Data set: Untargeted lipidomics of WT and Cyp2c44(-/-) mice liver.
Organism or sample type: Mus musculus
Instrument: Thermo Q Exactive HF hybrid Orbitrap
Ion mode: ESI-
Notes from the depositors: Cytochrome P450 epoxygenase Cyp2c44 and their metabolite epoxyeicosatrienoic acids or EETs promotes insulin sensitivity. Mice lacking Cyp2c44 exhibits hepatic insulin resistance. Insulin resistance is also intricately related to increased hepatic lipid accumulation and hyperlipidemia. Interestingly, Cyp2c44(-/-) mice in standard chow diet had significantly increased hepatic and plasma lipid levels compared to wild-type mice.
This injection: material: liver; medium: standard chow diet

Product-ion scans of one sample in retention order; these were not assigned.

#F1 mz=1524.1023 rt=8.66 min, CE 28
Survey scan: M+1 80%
279.233 ... 100, 714.509 ... 75, 255.233 ... 38, 715.512 ... 6, 1524.107 ... 5, 280.236 ... 4, 140.012 ... 3, 452.278 ... 3,
196.038 ... 3

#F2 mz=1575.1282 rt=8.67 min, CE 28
766.539 ... 100, 305.249 ... 96, 281.249 ... 44, 765.528 ... 28, 740.524 ... 20, 279.233 ... 20, 764.525 ... 17, 283.265 ... 13,
767.542 ... 10, 301.218 ... 9

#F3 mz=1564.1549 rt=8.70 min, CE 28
281.249 ... 100, 744.557 ... 49, 804.578 ... 47, 255.233 ... 37, 805.581 ... 5, 282.252 ... 4, 745.562 ... 4, 480.310 ... 3,
168.043 ... 3

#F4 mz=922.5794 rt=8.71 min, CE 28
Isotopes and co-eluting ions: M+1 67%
112.986 ... 100, 68.995 ... 41, 217.252 ... 5, 300.967 ... 5, 224.213 ... 4, 922.588 ... 4, 76.083 ... 4, 120.085 ... 3,
188.986 ... 3, 236.904 ... 3

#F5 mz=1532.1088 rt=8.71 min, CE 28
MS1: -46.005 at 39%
722.515 ... 100, 303.234 ... 69, 436.284 ... 15, 790.540 ... 10, 723.519 ... 10, 740.526 ... 7, 259.243 ... 6, 305.251 ... 6,
216.235 ... 5, 418.271 ... 5

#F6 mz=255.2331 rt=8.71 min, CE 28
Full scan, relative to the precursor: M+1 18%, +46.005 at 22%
255.233 ... 100, 122.910 ... 3

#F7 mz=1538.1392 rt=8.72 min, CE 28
255.233 ... 100, 281.249 ... 65, 718.540 ... 30, 804.577 ... 29, 744.556 ... 29, 778.560 ... 28, 805.580 ... 4, 480.310 ... 4,
256.236 ... 4, 168.043 ... 3

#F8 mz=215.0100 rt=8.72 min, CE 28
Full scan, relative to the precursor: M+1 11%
215.010 ... 100, 59.014 ... 2, 153.129 ... 2, 171.103 ... 2, 71.013 ... 1, 197.118 ... 1, 168.158 ... 1

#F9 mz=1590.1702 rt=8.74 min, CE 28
281.249 ... 100, 279.233 ... 87, 770.572 ... 50, 744.556 ... 48, 830.593 ... 47, 804.577 ... 42, 255.233 ... 38, 283.265 ... 30,
307.265 ... 7, 168.043 ... 5

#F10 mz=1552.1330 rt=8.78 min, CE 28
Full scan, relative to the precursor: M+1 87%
766.541 ... 100, 303.234 ... 60, 283.265 ... 46, 767.543 ... 10, 1552.135 ... 6, 259.243 ... 6, 480.310 ... 5, 140.012 ... 4,
792.553 ... 4, 196.038 ... 4

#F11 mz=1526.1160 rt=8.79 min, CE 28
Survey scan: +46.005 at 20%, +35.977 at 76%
766.541 ... 100, 303.234 ... 62, 283.265 ... 48, 767.544 ... 8, 259.243 ... 6, 1526.130 ... 5, 480.309 ... 5, 140.012 ... 4,
300.960 ... 4, 284.267 ... 3

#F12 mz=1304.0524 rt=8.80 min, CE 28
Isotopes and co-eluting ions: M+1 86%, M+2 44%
766.541 ... 100, 303.234 ... 64, 283.265 ... 45, 767.547 ... 15, 300.965 ... 14, 259.243 ... 6, 480.309 ... 5, 140.012 ... 5,
304.238 ... 4, 196.039 ... 3

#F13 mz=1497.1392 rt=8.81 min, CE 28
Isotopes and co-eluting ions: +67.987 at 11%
766.540 ... 100, 303.234 ... 75, 283.265 ... 58, 1497.142 ... 27, 767.542 ... 12, 480.308 ... 7, 259.244 ... 7, 140.012 ... 6,
304.236 ... 5, 196.038 ... 4

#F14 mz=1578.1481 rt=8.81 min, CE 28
766.540 ... 100, 303.234 ... 56, 283.265 ... 44, 767.542 ... 10, 1578.149 ... 6, 259.243 ... 6, 480.310 ... 4, 140.012 ... 4,
196.038 ... 3, 304.237 ... 2

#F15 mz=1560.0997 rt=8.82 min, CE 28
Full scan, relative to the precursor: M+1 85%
766.540 ... 100, 792.555 ... 99, 283.265 ... 85, 303.233 ... 62, 329.249 ... 37, 767.540 ... 18, 300.973 ... 11, 791.548 ... 11,
774.547 ... 9, 140.012 ... 9

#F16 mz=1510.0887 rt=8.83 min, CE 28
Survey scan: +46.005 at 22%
766.541 ... 100, 742.540 ... 70, 283.265 ... 64, 279.233 ... 61, 303.234 ... 55, 281.249 ... 29, 767.543 ... 11, 743.543 ... 8,
140.012 ... 7, 307.265 ... 7

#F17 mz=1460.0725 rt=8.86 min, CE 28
279.233 ... 100, 281.249 ... 79, 743.544 ... 60, 742.540 ... 59, 716.525 ... 52, 717.528 ... 43, 283.265 ... 39, 255.233 ... 37,
280.237 ... 26, 282.252 ... 22

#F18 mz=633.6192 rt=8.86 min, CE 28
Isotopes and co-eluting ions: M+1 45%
633.620 ... 100, 70.402 ... 3, 300.963 ... 1, 70.407 ... 1

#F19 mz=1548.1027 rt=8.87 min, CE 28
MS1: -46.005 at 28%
303.234 ... 100, 780.556 ... 73, 283.266 ... 68, 297.280 ... 60, 279.233 ... 60, 781.559 ... 48, 767.543 ... 46, 766.543 ... 41,
768.556 ... 32, 305.249 ... 32

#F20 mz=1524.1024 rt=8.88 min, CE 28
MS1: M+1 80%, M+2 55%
780.556 ... 100, 279.233 ... 85, 742.541 ... 74, 303.234 ... 61, 297.280 ... 42, 283.265 ... 37, 781.562 ... 9, 140.012 ... 9,
743.540 ... 8, 259.244 ... 7

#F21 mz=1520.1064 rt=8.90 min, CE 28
768.556 ... 100, 305.249 ... 97, 750.546 ... 94, 303.234 ... 70, 283.265 ... 52, 776.560 ... 17, 279.233 ... 17, 464.315 ... 14,
751.549 ... 14, 742.540 ... 13

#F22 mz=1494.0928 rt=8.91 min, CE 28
750.546 ... 100, 279.233 ... 99, 742.539 ... 94, 303.234 ... 63, 283.264 ... 34, 464.316 ... 13, 751.545 ... 10, 140.012 ... 7,
743.539 ... 7, 196.038 ... 7

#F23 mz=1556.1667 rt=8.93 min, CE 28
305.250 ... 100, 768.556 ... 97, 283.265 ... 50, 769.560 ... 11, 794.572 ... 7, 1556.172 ... 7, 331.265 ... 6, 279.234 ... 6,
306.253 ... 5, 742.542 ... 5

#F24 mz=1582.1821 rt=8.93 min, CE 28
794.572 ... 100, 331.265 ... 93, 795.575 ... 90, 283.265 ... 68, 332.269 ... 30, 305.250 ... 21, 303.234 ... 17, 284.269 ... 17,
769.559 ... 15, 768.558 ... 15

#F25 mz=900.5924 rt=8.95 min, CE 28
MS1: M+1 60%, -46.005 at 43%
112.986 ... 100, 68.995 ... 31, 281.250 ... 5, 900.599 ... 4, 283.264 ... 4, 78.959 ... 2, 125.001 ... 2, 349.277 ... 2

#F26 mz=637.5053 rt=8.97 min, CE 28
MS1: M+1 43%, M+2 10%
300.979 ... 100, 591.559 ... 65, 93.936 ... 30

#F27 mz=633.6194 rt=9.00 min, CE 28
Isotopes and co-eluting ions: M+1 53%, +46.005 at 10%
633.620 ... 100, 70.402 ... 3, 70.407 ... 1, 300.950 ... 1, 120.896 ... 1

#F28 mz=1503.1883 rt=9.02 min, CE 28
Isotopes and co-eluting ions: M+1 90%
281.249 ... 100, 744.556 ... 63, 283.264 ... 44, 1503.189 ... 26, 309.281 ... 14, 255.233 ... 10, 745.559 ... 7, 282.252 ... 5,
140.012 ... 4, 718.541 ... 3

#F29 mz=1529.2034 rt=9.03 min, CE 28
281.249 ... 100, 770.572 ... 63, 283.265 ... 60, 307.265 ... 54, 744.556 ... 54, 1529.203 ... 48, 279.233 ... 45, 309.281 ... 31,
311.296 ... 19, 255.233 ... 9

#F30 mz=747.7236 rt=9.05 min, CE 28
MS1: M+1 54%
747.721 ... 100, 59.014 ... 59, 282.253 ... 33, 281.249 ... 27, 283.257 ... 27, 78.959 ... 23, 284.267 ... 17, 255.233 ... 14,
285.271 ... 8, 378.242 ... 5

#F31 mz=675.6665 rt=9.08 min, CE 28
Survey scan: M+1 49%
675.667 ... 100, 75.074 ... 3, 75.079 ... 1, 168.912 ... 1, 300.971 ... 1

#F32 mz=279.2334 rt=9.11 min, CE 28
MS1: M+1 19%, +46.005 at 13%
279.233 ... 100, 217.237 ... 1

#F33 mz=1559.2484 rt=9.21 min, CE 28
309.281 ... 100, 772.586 ... 40, 283.265 ... 37, 773.591 ... 34, 310.284 ... 30, 311.296 ... 10, 284.268 ... 10, 281.249 ... 9,
140.012 ... 4, 196.038 ... 3

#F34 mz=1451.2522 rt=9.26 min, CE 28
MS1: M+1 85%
771.640 ... 100, 831.660 ... 31, 168.043 ... 30, 772.637 ... 9, 797.660 ... 7, 300.964 ... 5, 832.669 ... 4, 418.851 ... 4,
217.237 ... 4, 217.217 ... 4

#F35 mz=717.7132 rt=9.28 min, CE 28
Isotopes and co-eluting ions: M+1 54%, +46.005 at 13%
717.714 ... 100, 79.746 ... 3, 79.752 ... 1

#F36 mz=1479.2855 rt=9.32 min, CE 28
786.658 ... 100, 785.655 ... 96, 168.043 ... 54, 845.672 ... 33, 846.672 ... 28, 787.664 ... 5, 279.234 ... 5, 217.234 ... 4,
152.996 ... 3, 1326.177 ... 3

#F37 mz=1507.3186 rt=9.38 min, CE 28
799.671 ... 100, 800.674 ... 99, 168.043 ... 58, 860.695 ... 29, 859.691 ... 28, 801.674 ... 6, 169.047 ... 3

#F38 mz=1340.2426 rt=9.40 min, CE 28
646.615 ... 100, 692.620 ... 58, 390.375 ... 27, 693.627 ... 9, 647.621 ... 9, 364.358 ... 6, 347.331 ... 5, 263.238 ... 5,
237.223 ... 5, 616.605 ... 5

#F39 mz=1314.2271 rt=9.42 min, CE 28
646.614 ... 100, 620.599 ... 88, 692.620 ... 64, 666.606 ... 57, 390.376 ... 23, 364.361 ... 22, 647.619 ... 15, 237.222 ... 12,
667.607 ... 10, 621.602 ... 10

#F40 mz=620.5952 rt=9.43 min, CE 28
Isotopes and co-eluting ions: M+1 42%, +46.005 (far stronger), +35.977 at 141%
620.600 ... 100, 364.360 ... 73, 321.317 ... 23, 237.223 ... 21, 338.344 ... 14, 263.238 ... 12, 380.354 ... 10, 339.327 ... 9,
590.589 ... 7, 572.578 ... 6

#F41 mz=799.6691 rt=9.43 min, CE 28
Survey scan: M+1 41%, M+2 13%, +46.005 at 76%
78.959 ... 100, 799.672 ... 90, 168.044 ... 90

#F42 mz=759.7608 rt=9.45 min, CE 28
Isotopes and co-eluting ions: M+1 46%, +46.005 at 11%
759.761 ... 100, 112.986 ... 8, 139.007 ... 4, 68.995 ... 3, 300.945 ... 1, 300.989 ... 1, 189.934 ... 1

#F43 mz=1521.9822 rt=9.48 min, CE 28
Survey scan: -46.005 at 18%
279.233 ... 100, 1521.982 ... 81, 152.996 ... 46, 305.250 ... 27, 415.226 ... 9, 433.237 ... 5, 280.236 ... 5, 327.234 ... 5,
721.479 ... 3, 169.107 ... 3

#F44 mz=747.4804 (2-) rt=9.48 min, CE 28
279.233 ... 100, 747.486 ... 27, 280.237 ... 13, 152.996 ... 13, 327.233 ... 9, 415.226 ... 9, 687.547 ... 4, 1215.727 ... 4,
112.986 ... 4, 719.733 ... 3

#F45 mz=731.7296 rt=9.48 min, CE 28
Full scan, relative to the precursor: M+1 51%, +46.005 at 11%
731.730 ... 100, 300.962 ... 12, 348.280 ... 2, 96.961 ... 2, 114.065 ... 2, 236.033 ... 2, 326.652 ... 2, 262.878 ... 1,
99.910 ... 1

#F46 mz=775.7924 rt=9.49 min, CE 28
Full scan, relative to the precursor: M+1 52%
775.788 ... 100, 139.007 ... 5, 112.986 ... 3, 757.743 ... 2, 78.958 ... 1, 217.234 ... 1, 73.029 ... 1, 716.535 ... 1,
715.581 ... 1, 59.014 ... 1

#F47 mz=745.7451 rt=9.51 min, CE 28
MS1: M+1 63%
745.746 ... 100, 217.229 ... 4, 282.252 ... 4, 457.945 ... 2, 242.069 ... 2

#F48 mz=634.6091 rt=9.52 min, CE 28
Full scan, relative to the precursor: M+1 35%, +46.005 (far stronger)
634.615 ... 100, 378.375 ... 58, 335.333 ... 18, 237.223 ... 16, 392.391 ... 13, 352.359 ... 12, 263.238 ... 10, 353.343 ... 7,
604.606 ... 7, 394.370 ... 7

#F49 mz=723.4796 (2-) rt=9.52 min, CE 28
279.233 ... 100, 723.480 ... 21, 280.237 ... 14, 152.996 ... 10, 415.226 ... 7, 1167.729 ... 4, 592.364 ... 3, 1168.726 ... 2

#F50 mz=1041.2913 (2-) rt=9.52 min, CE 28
279.233 ... 100, 723.981 ... 34, 723.480 ... 32, 280.237 ... 17, 724.481 ... 12, 152.996 ... 8, 415.226 ... 7, 1167.726 ... 2

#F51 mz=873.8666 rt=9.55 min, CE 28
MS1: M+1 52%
873.862 ... 100, 813.684 ... 53, 168.043 ... 35, 78.959 ... 27, 531.633 ... 14, 300.979 ... 13, 134.047 ... 10, 72.026 ... 10,
66.930 ... 9

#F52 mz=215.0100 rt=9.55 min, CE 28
215.010 ... 100, 171.103 ... 3, 197.118 ... 3, 59.014 ... 2, 153.129 ... 2, 106.981 ... 1, 97.066 ... 1, 125.098 ... 1,
144.010 ... 1, 153.091 ... 1

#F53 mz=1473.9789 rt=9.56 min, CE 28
279.233 ... 100, 1473.984 ... 81, 152.996 ... 35, 305.249 ... 21, 415.226 ... 9, 433.237 ... 5, 280.237 ... 4, 695.466 ... 3,
721.482 ... 3

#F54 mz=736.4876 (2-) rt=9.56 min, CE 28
279.233 ... 100, 305.249 ... 30, 736.489 ... 21, 280.237 ... 19, 152.996 ... 11, 415.227 ... 8, 306.253 ... 6, 1193.759 ... 3,
737.993 ... 2, 300.975 ... 2

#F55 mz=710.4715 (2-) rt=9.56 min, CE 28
279.233 ... 100, 253.218 ... 32, 710.472 ... 21, 152.996 ... 12, 280.237 ... 11, 415.225 ... 7, 300.952 ... 6, 1141.719 ... 5,
254.220 ... 4, 389.212 ... 3

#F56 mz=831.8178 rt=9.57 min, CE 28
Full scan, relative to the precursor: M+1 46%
831.817 ... 100, 771.627 ... 18, 78.959 ... 16, 168.043 ... 15, 279.233 ... 13, 813.809 ... 9, 280.238 ... 7, 772.613 ... 7,
281.247 ... 6, 217.236 ... 5

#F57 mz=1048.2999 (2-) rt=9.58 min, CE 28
279.233 ... 100, 723.981 ... 36, 723.480 ... 36, 280.237 ... 17, 724.482 ... 14, 152.996 ... 9, 415.226 ... 8, 1167.726 ... 2

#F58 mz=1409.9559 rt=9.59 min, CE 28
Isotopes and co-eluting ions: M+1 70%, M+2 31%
279.233 ... 100, 1409.952 ... 84, 152.996 ... 50, 241.218 ... 25, 759.762 ... 24, 253.218 ... 20, 267.234 ... 14, 760.766 ... 9,
415.226 ... 9, 433.232 ... 4

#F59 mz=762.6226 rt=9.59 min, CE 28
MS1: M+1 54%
112.986 ... 100, 68.995 ... 44, 255.234 ... 7, 327.235 ... 4

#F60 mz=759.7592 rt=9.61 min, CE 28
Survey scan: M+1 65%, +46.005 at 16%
759.761 ... 100, 300.975 ... 8, 660.177 ... 2, 679.706 ... 2, 741.943 ... 2
